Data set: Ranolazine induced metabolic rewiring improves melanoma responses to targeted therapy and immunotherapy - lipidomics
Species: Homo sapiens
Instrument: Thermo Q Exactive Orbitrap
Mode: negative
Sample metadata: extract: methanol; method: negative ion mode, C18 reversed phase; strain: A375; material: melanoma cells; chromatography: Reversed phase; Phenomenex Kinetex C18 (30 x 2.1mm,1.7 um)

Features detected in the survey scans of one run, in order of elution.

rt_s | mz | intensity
44 | 158.892 | 2.0e4
44 | 177.102 | 1.8e4
44 | 234.124 | 1.6e4
44 | 220.109 | 1.4e4
44 | 225.124 | 1.4e4
44 | 137.034 | 1.4e4
44 | 180.077 | 1.2e4
44 | 228.124 | 1.1e4
44 | 456.847 | 1.0e4
44 | 175.061 | 9.4e3
45 | 163.087 | 3.2e4
45 | 269.151 | 2.4e4
45 | 152.071 | 1.8e4
45 | 134.035 | 1.6e4
45 | 182.093 | 1.6e4
45 | 186.121 | 1.3e4
45 | 246.981 | 1.3e4
45 | 203.029 | 1.2e4
45 | 262.156 | 1.2e4
45 | 294.914 | 9.8e3
45 | 178.883 | 9.5e3
45 | 168.113 | 8.2e3
45 | 237.149 | 7.6e3
45 | 336.888 | 2.1e4
45 | 202.029 | 1.4e4
45 | 161.045 | 1.2e4
45 | 179.093 | 1.0e4
45 | 144.056 | 9.8e3
46 | 143.107 | 1.0e5
46 | 125.071 | 3.8e4
46 | 196.894 | 1.8e4
46 | 269.176 | 1.6e4
46 | 139.050 | 1.3e4
46 | 157.126 | 9.1e3
46 | 218.006 | 6.8e4
46 | 534.094 | 3.8e4
46 | 130.040 | 2.8e4
46 | 482.061 | 2.2e4
46 | 223.145 | 1.5e4
46 | 237.974 | 1.5e4
46 | 157.061 | 1.3e4
46 | 358.870 | 1.3e4
46 | 221.958 | 1.2e4
46 | 239.092 | 1.1e4
46 | 297.280 | 1.1e4
46 | 136.039 | 1.0e4
46 | 252.096 | 9.6e3
46 | 137.071 | 6.7e4
46 | 153.102 | 5.4e4
46 | 417.110 | 3.5e4
46 | 176.082 | 3.2e4
46 | 132.055 | 2.4e4
46 | 153.066 | 2.3e4
46 | 139.087 | 2.3e4
46 | 416.262 | 2.1e4
46 | 188.082 | 1.9e4
46 | 192.114 | 1.9e4
46 | 204.114 | 1.8e4
46 | 166.061 | 1.3e4
46 | 221.081 | 1.3e4
46 | 474.073 | 1.2e4
46 | 313.166 | 1.2e4
46 | 415.094 | 1.2e4
46 | 179.101 | 8.5e3
47 | 143.045 | 5.8e4
47 | 418.129 | 4.7e4
47 | 400.141 | 4.0e4
47 | 405.146 | 3.0e4
47 | 222.124 | 2.3e4
47 | 187.009 | 1.5e4
47 | 146.081 | 1.1e4
47 | 131.060 | 1.1e4
47 | 173.103 | 9.6e3
47 | 202.108 | 7.8e3
47 | 194.905 | 8.4e4
47 | 458.063 | 7.9e4
47 | 251.092 | 6.6e4
47 | 484.057 | 2.9e4
47 | 138.055 | 2.7e4
47 | 126.055 | 1.9e4
47 | 210.124 | 1.7e4
47 | 440.140 | 1.7e4
47 | 211.145 | 1.6e4
47 | 127.050 | 1.4e4
47 | 236.104 | 1.3e4
47 | 235.134 | 1.3e4
47 | 175.087 | 1.1e4
47 | 169.050 | 9.7e3
47 | 203.904 | 9.4e3
47 | 287.994 | 9.3e3
47 | 373.130 | 9.2e3
47 | 387.166 | 9.0e3
47 | 271.941 | 8.5e3
47 | 455.111 | 1.4e5
47 | 136.890 | 1.2e5
47 | 439.136 | 3.4e4
47 | 715.276 | 2.6e4
47 | 156.980 | 2.2e4
47 | 158.089 | 1.7e4
47 | 347.040 | 1.6e4
